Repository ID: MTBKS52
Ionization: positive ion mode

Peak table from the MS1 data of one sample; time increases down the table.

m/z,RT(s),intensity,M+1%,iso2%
536.511,937,5.1e1,-,-
554.547,937,5.1e1,-,-
540.548,937,4.6e1,-,-
526.524,937,4.3e1,-,-
650.642,937,3.8e1,-,-
628.573,937,2.6e1,-,-
103.958,937,2.0e1,-,-
286.913,937,1.4e1,-,-
100.952,937,1.2e1,-,-
715.657,937,1.2e1,-,-
182.958,937,4.9e1,-,-
646.614,937,3.5e1,-,-
602.547,937,3.5e1,-,-
146.982,937,3.3e1,-,-
494.467,937,2.0e1,-,-
565.543,938,3.0e1,-,-
284.911,938,2.9e1,-,-
593.275,938,2.9e1,-,-
519.361,938,2.7e1,-,-
101.008,938,2.5e1,-,-
633.607,938,3.5e1,-,-
630.585,938,3.5e1,-,-
510.492,938,3.1e1,-,-
498.494,938,3.0e1,-,-
718.718,938,1.3e1,-,-
223.986,939,3.7e1,-,-
644.601,939,2.7e1,-,-
182.193,939,2.3e1,-,-
380.328,939,1.9e1,-,-
114.013,939,1.9e1,-,-
715.178,939,1.8e1,-,-
552.544,939,5.5e1,-,-
590.551,939,5.3e1,-,-
622.616,939,5.0e1,-,-
617.412,939,4.9e1,49,-
522.502,939,4.5e1,-,-
599.409,939,4.2e1,-,-
609.602,939,3.5e1,-,-
563.522,939,3.0e1,-,-
112.086,939,1.7e1,-,-
